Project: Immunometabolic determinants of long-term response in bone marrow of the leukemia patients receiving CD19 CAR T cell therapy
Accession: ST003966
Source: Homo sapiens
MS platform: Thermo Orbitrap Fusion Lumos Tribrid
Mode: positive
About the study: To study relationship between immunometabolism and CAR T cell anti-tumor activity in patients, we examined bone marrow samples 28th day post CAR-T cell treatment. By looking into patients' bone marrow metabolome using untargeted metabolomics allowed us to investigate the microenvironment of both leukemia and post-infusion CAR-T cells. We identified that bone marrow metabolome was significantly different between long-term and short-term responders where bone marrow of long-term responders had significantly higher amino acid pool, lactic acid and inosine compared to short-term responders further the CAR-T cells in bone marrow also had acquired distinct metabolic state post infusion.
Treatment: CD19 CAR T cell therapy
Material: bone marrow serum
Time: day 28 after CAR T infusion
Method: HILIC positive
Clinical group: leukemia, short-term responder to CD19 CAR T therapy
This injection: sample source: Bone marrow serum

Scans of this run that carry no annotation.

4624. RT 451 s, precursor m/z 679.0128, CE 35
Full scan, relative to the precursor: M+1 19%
104.992 68
186.995 81
268.998 100
351.001 11
433.004 34
515.006 4

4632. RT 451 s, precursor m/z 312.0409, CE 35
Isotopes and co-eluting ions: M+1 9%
62.981 1
104.008 2
104.992 4
147.998 3
148.034 100
189.004 7

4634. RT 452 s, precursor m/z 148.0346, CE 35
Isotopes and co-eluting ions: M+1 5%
44.501 26
46.394 23
46.855 25
47.445 24
49.689 24
50.726 34
55.868 26
59.390 29
62.981 72
70.650 29
77.371 25
78.526 25
136.089 24
148.034 100

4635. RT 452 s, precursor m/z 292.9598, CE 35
62.981 3
128.953 100
170.100 4

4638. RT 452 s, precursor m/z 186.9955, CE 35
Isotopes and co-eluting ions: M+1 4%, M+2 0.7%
104.992 100
178.288 4

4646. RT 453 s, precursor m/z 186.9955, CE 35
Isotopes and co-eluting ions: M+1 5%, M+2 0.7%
58.002 30
65.985 25
104.992 100
105.995 91
161.044 28

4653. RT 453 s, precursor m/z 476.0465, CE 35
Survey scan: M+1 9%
104.992 2
148.034 100
189.005 2
230.037 5
312.041 12

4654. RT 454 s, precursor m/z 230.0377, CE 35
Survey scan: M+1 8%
58.065 3
60.081 4
62.981 29
64.016 2
70.065 20
70.973 2
71.068 5
104.992 9
106.996 8
127.032 5
142.086 3
143.089 3
148.034 100
189.004 49

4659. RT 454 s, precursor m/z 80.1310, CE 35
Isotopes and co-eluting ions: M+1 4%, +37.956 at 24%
40.054 3
42.042 9
43.046 3
43.050 3
44.046 35
48.074 7
53.024 3
58.070 4
60.074 28
61.092 10
62.088 100
74.023 3

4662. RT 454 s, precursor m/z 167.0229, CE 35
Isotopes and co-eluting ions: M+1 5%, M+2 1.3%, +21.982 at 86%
62.981 100
121.084 3
126.136 2
167.022 6

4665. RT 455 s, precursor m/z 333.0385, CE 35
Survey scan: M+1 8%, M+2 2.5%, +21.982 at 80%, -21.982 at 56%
62.981 8
167.022 3
189.004 100
228.997 15
333.038 2

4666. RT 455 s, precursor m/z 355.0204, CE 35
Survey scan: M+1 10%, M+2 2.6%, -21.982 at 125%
62.981 2
189.004 100
191.008 1
355.020 10

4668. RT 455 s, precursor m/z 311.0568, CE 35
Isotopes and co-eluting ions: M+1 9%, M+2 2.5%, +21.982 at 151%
62.981 7
103.013 1
104.992 9
105.995 2
147.003 2
148.034 6
167.023 2
187.998 1
189.005 100

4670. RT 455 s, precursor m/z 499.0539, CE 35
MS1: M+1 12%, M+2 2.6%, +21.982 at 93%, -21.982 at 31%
62.982 8
167.023 41
170.100 3
171.104 1
189.005 82
355.020 100
395.013 2
499.053 4

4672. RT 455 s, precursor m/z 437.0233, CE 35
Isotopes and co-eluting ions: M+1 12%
62.982 2
128.953 3
148.034 2
189.004 100
190.008 3
191.009 5
271.008 2
273.012 2
355.020 29

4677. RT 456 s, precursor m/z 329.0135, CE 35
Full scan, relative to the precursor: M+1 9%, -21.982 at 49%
62.981 20
82.944 6
98.984 15
104.992 11
124.918 4
137.057 4
152.070 6
184.979 67
189.004 100
224.973 9
228.997 12
270.104 4
288.120 4
307.346 4

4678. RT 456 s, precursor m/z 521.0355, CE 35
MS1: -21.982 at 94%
62.981 3
73.918 1
128.953 9
130.977 2
135.003 2
147.080 3
183.940 2
184.073 2
189.005 100
197.815 2
355.020 5
421.016 1
448.157 2
521.036 6

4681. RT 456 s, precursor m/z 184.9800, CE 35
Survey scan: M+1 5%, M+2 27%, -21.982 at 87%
61.903 96
64.955 84
81.992 98
101.071 98
106.845 100

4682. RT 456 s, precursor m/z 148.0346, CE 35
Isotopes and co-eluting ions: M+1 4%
45.927 15
46.995 31
61.966 16
74.005 100
91.054 15
148.034 33

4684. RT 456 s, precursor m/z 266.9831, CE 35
46.935 23
129.849 28
162.994 38
180.020 59
184.979 100
192.056 75
193.108 29

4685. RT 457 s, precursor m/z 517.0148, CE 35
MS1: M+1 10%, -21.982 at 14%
104.992 26
105.995 2
106.996 4
128.953 21
184.979 2
186.995 15
187.998 4
189.004 100
268.998 16
270.001 5
271.007 78
292.959 4
353.010 14
435.012 1

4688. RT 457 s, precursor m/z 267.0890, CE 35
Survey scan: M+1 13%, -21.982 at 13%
55.049 75
84.958 80
113.088 83
184.980 100
245.275 100
261.322 91
262.184 86

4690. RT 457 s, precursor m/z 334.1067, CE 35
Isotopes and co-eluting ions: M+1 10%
104.992 5
128.953 11
169.986 4
170.100 100

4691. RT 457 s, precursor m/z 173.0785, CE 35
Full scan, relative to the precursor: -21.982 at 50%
72.888 15
86.096 49
87.884 15
111.055 17
173.078 100

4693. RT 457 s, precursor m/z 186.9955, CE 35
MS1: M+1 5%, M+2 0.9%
104.992 100

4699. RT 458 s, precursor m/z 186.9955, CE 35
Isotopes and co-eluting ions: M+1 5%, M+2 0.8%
40.041 35
63.947 32
69.910 36
76.045 30
102.960 31
104.992 100
105.995 96

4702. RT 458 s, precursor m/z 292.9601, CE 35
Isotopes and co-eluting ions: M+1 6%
62.981 3
86.096 1
128.953 100
170.100 2

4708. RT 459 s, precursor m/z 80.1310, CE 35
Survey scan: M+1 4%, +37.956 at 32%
42.042 8
44.046 39
58.070 5
60.074 28
61.092 5
62.088 100

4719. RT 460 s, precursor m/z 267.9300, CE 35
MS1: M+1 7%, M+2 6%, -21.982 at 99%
104.992 100
105.997 75
130.988 71
138.874 86
153.083 76
181.994 77

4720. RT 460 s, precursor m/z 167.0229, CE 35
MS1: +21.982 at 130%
62.089 30
62.981 100
104.057 28
121.084 68
124.110 20
126.021 19
126.136 63
136.867 17

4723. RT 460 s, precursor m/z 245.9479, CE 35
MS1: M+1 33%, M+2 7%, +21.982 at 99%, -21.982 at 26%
62.883 15
79.872 13
80.948 28
118.021 13
137.981 15
148.964 30
165.990 100

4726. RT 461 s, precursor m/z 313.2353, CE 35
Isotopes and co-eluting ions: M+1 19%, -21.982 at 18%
53.082 7
57.889 7
75.932 8
112.142 6
148.034 21
149.018 9
149.037 14
284.930 9
305.681 7
313.234 100

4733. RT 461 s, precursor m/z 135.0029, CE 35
58.907 98
79.054 100
108.112 95

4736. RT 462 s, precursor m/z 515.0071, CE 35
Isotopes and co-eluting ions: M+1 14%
104.992 100
128.953 2
186.995 81
268.998 90
351.001 1

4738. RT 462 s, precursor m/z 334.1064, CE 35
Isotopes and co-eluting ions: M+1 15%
81.896 2
104.992 11
128.953 18
169.986 4
170.100 100
287.149 2

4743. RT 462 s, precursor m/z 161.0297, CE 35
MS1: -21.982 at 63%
40.011 15
62.981 100
76.086 13
161.029 27

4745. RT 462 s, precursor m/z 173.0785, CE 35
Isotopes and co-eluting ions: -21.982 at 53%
45.938 15
75.913 16
78.997 17
82.913 17
86.096 53
101.057 20
150.020 20
173.078 100

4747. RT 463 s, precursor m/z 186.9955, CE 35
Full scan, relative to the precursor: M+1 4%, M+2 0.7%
104.992 100

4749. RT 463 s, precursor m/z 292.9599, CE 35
57.070 1
62.981 3
86.096 2
128.953 100
154.085 1
170.100 2
224.112 1

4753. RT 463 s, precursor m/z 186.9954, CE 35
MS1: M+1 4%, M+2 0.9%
47.052 21
50.995 23
51.013 22
104.992 100
105.995 96
108.026 22

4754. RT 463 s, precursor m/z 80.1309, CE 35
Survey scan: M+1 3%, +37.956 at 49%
42.042 8
44.046 44
48.074 5
58.070 5
60.074 30
61.092 5
62.088 100

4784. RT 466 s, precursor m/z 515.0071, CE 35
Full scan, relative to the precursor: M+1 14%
104.992 100
128.953 3
186.995 78
268.998 93
351.001 2

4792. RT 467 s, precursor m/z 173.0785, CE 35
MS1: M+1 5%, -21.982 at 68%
40.028 18
40.034 22
86.096 59
86.993 23
173.078 100

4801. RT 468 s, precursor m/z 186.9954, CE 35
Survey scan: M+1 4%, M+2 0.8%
104.992 100

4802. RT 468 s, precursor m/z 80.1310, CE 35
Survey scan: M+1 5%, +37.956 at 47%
42.042 15
44.046 34
52.007 4
58.070 5
60.074 35
61.092 5
62.088 100
71.994 4

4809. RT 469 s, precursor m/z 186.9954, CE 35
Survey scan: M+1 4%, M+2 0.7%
48.957 24
53.061 27
103.118 25
104.992 100
105.995 80
129.936 31
144.914 26
159.893 27
166.181 30
170.045 29
179.140 29

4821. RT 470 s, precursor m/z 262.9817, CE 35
46.033 20
104.992 100
132.993 22
145.969 23

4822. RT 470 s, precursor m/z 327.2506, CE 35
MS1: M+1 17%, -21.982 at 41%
62.982 15
71.957 13
80.948 48
98.984 77
104.992 28
143.897 16
327.250 100

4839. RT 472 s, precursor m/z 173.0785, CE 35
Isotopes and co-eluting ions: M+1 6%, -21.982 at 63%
40.396 22
42.345 21
42.864 20
47.477 21
50.360 21
55.168 21
58.901 21
61.247 21
86.096 39
149.596 25
149.607 33
149.620 36
149.633 31
173.078 100

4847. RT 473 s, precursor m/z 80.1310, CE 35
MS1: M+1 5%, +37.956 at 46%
42.042 6
44.046 30
48.074 6
57.037 4
60.074 25
61.092 5
62.088 100

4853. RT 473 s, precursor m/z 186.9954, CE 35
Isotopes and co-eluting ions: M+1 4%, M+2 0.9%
81.069 1
83.057 1
104.992 100
146.018 1

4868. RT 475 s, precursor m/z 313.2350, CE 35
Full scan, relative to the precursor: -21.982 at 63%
60.052 9
134.018 12
158.949 9
187.937 10
191.800 11
313.235 100

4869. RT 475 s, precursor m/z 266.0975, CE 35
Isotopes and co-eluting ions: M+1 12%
53.057 3
73.028 3
88.075 4
102.091 4
104.992 7
109.064 3
121.064 2
125.021 100
136.155 2
147.002 5
149.096 14
150.099 3
151.102 2
184.094 74

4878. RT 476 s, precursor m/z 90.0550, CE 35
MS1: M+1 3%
44.049 100

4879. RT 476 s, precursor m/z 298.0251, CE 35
51.049 1
87.044 1
134.018 100
140.033 1
287.314 1

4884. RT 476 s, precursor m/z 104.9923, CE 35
43.947 37
44.049 51
45.033 58
56.996 36
58.065 100
60.081 93
64.015 75
95.049 81
103.084 37

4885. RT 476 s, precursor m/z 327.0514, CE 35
61.963 1
98.984 4
134.018 100
245.048 2
307.326 1

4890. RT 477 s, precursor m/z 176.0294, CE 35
43.018 50
60.081 38
61.009 27
62.982 36
66.954 27
85.028 44
117.054 43
125.063 30
133.090 27
134.018 28
164.956 34
170.996 27
176.029 100

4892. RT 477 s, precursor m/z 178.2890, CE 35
41.904 27
58.065 50
62.981 78
91.054 100
171.120 27

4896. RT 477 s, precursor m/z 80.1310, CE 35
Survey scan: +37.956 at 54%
42.042 9
44.046 36
55.995 5
60.074 24
61.092 8
62.088 100

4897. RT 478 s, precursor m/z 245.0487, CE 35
52.998 2
59.072 2
80.948 27
104.992 6
134.018 100
236.953 2

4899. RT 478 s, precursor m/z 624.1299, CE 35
97.954 76
113.100 80
134.019 88
178.102 92
192.118 78
249.296 83
277.841 77
317.860 100
618.344 86

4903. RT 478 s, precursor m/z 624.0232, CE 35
139.818 83
144.987 86
155.124 77
206.259 82
210.091 82
450.276 100
507.586 82
561.048 82

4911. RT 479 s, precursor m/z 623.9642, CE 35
65.023 52
94.077 52
148.971 50
159.864 57
176.040 100
207.790 50
294.746 55
493.446 54

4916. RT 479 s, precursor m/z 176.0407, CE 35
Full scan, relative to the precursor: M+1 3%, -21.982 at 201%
53.064 4
62.981 43
71.924 4
86.993 73
134.018 100
143.006 5
158.030 10
176.040 19

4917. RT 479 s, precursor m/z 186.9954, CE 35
40.025 4
104.992 100
129.077 4
164.921 5
171.031 5
173.786 5
181.991 5

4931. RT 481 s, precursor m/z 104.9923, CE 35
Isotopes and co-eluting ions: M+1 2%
44.049 35
45.033 33
58.065 99
60.081 100
64.016 87
95.049 34

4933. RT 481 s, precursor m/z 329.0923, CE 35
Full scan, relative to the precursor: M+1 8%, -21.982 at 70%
53.009 1
54.085 1
62.982 3
85.914 1
86.993 8
98.984 5
104.993 1
134.019 47
141.175 1
158.030 7
176.041 100

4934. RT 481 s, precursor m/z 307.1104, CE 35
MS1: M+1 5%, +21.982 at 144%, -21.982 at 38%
52.980 2
53.034 2
62.982 4
86.993 9
134.019 56
136.048 7
158.030 11
176.041 100
196.000 2

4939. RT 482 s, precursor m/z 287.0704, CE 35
47.939 5
54.991 5
62.982 7
86.993 12
93.128 6
99.133 5
121.848 6
134.018 83
158.030 9
171.018 5
176.040 100

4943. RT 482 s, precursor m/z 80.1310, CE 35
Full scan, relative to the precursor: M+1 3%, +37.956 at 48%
42.042 8
44.046 36
60.074 25
61.092 6
62.088 100

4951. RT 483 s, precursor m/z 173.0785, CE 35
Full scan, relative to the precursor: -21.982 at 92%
44.049 50
58.065 81
59.068 32
68.049 44
85.904 24
86.060 91
86.096 58
90.055 29
173.078 100

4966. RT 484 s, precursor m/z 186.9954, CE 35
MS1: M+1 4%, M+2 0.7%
45.000 3
47.939 2
54.952 2
77.072 3
104.992 100
176.081 3

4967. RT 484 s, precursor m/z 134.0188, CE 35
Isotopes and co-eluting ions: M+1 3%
40.358 78
41.125 69
42.713 79
44.548 69
49.263 72
60.950 69
68.049 70
83.637 76
125.321 71
134.019 100

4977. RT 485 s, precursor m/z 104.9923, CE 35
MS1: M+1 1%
44.049 51
45.033 68
58.065 100
60.081 98
64.015 86
64.058 33
84.073 27
95.049 71
97.954 34

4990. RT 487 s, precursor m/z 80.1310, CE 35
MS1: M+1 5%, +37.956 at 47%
42.042 9
44.046 37
46.071 4
48.074 5
60.074 27
61.092 8
62.088 100

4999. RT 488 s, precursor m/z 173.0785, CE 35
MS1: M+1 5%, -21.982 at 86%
53.919 32
61.059 27
62.938 29
68.049 44
86.060 100
86.096 57
116.855 29
157.121 31
173.078 84

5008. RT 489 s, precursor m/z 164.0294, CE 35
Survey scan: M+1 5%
43.018 1
45.033 1
60.081 4
62.981 100
103.903 1
120.003 18
164.029 7

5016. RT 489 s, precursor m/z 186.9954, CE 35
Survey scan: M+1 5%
54.801 5
59.064 5
86.770 5
104.992 100
105.393 5
110.781 5
143.718 5
149.593 7
149.605 9
149.618 10
149.630 7
151.237 5
178.286 7
183.269 6

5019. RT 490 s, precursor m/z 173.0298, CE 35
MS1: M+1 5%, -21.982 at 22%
44.049 4
56.072 3
62.982 4
86.060 5
86.096 8
143.150 3
170.808 3
173.030 100

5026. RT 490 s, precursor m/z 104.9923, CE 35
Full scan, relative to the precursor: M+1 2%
45.033 94
55.914 28
58.065 66
60.081 100
64.016 69
64.018 49
95.049 62

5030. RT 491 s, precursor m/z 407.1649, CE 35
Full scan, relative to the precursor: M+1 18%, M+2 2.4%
151.047 100
279.106 1

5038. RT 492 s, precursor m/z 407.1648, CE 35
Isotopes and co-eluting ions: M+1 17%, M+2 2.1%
151.048 100
152.051 44
173.030 4
280.110 1

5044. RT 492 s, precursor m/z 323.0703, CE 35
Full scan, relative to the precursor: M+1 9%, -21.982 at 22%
89.059 1
173.030 100

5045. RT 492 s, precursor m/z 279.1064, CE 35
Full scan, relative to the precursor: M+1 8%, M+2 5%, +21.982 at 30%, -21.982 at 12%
91.042 2
128.072 2
151.047 100
164.187 2
182.079 3
219.057 6
264.961 3

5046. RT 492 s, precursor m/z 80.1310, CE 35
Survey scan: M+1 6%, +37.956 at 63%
42.042 8
44.046 36
48.074 5
53.038 5
59.006 4
60.074 25
61.092 7
62.088 100

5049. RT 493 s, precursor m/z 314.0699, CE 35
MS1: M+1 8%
62.982 2
90.912 1
92.128 1
101.140 1
164.029 4
173.030 100
276.012 1
280.262 1
301.377 1

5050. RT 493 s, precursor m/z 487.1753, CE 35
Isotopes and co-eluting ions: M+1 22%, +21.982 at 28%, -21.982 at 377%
107.044 3
108.860 3
151.981 3
173.029 41
177.811 4
195.061 3
239.086 7
250.103 4
323.069 6
348.052 3
429.170 61
487.175 100

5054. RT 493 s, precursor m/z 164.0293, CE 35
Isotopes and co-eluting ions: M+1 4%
43.018 1
45.033 1
60.081 1
62.981 100
120.003 15
164.029 8

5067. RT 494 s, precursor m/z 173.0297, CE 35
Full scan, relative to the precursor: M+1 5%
70.065 21
79.921 20
86.096 36
173.029 100

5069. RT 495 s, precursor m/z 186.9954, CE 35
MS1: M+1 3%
59.889 6
62.035 6
70.065 34
104.918 6
104.992 100
111.895 7
159.804 6
180.794 6
